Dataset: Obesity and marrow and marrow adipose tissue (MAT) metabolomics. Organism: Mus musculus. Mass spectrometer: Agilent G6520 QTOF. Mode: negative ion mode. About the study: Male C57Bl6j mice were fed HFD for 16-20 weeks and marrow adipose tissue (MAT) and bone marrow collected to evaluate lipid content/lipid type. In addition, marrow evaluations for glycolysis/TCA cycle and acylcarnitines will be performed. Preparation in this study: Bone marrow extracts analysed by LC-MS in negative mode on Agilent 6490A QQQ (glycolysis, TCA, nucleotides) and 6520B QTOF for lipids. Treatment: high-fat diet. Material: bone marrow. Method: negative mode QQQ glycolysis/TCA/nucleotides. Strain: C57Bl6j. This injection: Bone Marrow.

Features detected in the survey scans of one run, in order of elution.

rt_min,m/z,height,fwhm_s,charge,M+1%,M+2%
13.02,548.661,1.5e3,10,-,-,-
13.05,455.086,2.0e3,37,-,-,-
13.09,429.032,3.5e3,11,-,-,-
13.09,318.854,2.1e3,27,-,-,-
13.09,416.029,1.6e3,13,-,-,-
13.10,621.335,6.0e3,12,1,30,17
13.10,509.083,4.9e3,13,1,19,-
13.10,585.074,4.7e3,13,1,23,14
13.10,547.057,2.6e3,11,1,22,-
13.10,598.989,2.2e3,13,-,-,-
13.10,618.992,1.7e3,12,-,-,-
13.10,620.988,1.4e3,15,-,-,-
13.12,569.104,3.3e3,12,1,22,-
13.12,583.015,2.9e3,12,1,23,-
13.12,280.844,2.4e3,87,-,-,-
13.12,461.949,2.3e3,12,-,-,-
13.12,221.063,1.9e3,12,-,-,-
13.12,477.925,1.8e3,12,-,-,-
13.12,487.280,1.7e3,24,1,40,47
13.14,545.060,5.1e3,12,-,-,-
13.14,436.079,3.2e3,41,-,-,-
13.14,540.055,2.2e3,15,-,-,-
13.14,154.915,2.0e3,14,-,-,-
13.19,291.007,1.5e3,13,-,-,-
13.22,253.050,4.2e3,14,-,-,-
13.22,595.320,3.6e3,13,1,44,-
13.22,154.941,1.5e3,14,-,-,-
13.24,236.912,2.2e3,17,-,-,-
13.24,643.321,1.7e3,13,1,46,-
13.24,238.907,1.6e3,21,-,-,-
13.25,619.320,1.6e3,15,-,-,-
13.27,421.070,3.5e3,48,1,15,-
13.27,320.093,1.3e3,8,-,-,-
13.29,212.874,1.8e3,95,-,-,-
13.29,450.753,1.3e3,29,-,-,-
13.30,278.847,4.9e3,103,-,-,-
13.30,260.880,2.4e3,99,-,-,-
13.30,198.897,1.5e3,18,-,-,-
13.30,338.804,1.4e3,23,-,-,-
13.32,302.890,2.1e3,83,-,-,-
13.32,416.090,1.9e3,15,-,-,-
13.32,392.788,1.8e3,10,-,-,-
13.32,310.854,1.6e3,8,-,-,-
13.32,492.704,1.4e3,7,-,-,-
13.34,476.721,1.4e3,10,-,-,-
13.34,196.905,1.4e3,8,-,-,-
13.35,400.786,1.9e3,97,-,-,-
13.37,318.857,2.7e3,10,-,-,-
13.37,612.637,1.4e3,27,-,-,-
13.39,354.779,2.2e3,107,-,-,-
13.39,410.748,2.1e3,14,-,-,-
13.39,358.803,2.1e3,10,-,-,-
13.39,320.843,1.3e3,20,-,-,-
13.40,408.751,1.7e3,40,-,-,-
13.42,418.760,1.6e3,18,-,-,-
13.42,458.756,1.4e3,12,-,-,-
13.42,288.121,1.4e3,18,-,-,-
13.44,154.920,2.4e3,20,-,-,-
13.44,468.718,1.3e3,47,-,-,-
13.45,368.756,2.8e3,36,-,-,-
13.45,376.819,1.7e3,34,-,-,-
13.45,428.715,1.6e3,68,-,-,-
13.47,342.827,2.7e3,93,-,-,-
13.47,484.679,1.3e3,48,-,-,-
13.49,474.725,2.0e3,47,-,-,-
13.50,336.815,2.5e3,21,-,-,-
13.50,432.732,1.8e3,25,-,-,-
13.50,548.659,1.8e3,66,-,-,-
13.50,476.716,1.3e3,4,-,-,-
13.52,456.758,1.5e3,17,-,-,-
13.54,556.674,1.2e3,11,-,-,-
13.55,326.845,1.7e3,32,-,-,-
13.55,450.759,1.2e3,8,-,-,-
13.57,232.838,1.7e3,58,-,-,-
13.57,530.696,1.5e3,63,-,-,-
13.57,374.829,1.4e3,22,-,-,-
13.59,376.821,2.1e3,25,-,-,-
13.59,238.908,1.5e3,60,-,-,-
13.59,418.765,1.4e3,8,-,-,-
13.60,456.767,1.7e3,13,-,-,-
13.62,196.907,1.5e3,8,-,-,-
13.62,458.747,1.5e3,33,-,-,-
13.62,394.784,1.4e3,14,-,-,-
13.65,230.842,3.1e3,96,-,-,-
13.67,416.760,2.7e3,31,-,-,-
13.67,252.893,1.8e3,81,-,-,-
13.67,538.701,1.5e3,49,-,-,-
13.69,238.906,1.6e3,6,-,-,-
13.70,254.884,1.8e3,66,-,-,-
13.70,358.847,1.4e3,5,-,-,-
13.73,432.743,2.1e3,15,-,-,-
13.75,334.821,2.9e3,37,-,-,-
13.75,514.732,1.5e3,28,-,-,-
13.77,236.911,3.3e3,24,-,-,-
13.77,328.821,1.5e3,50,-,-,-
13.78,612.638,1.3e3,10,-,-,-
13.80,112.896,1.9e3,107,-,-,-
13.80,418.756,1.5e3,51,-,-,-
13.80,334.891,1.2e3,27,-,-,-
13.82,408.756,2.1e3,15,-,-,-
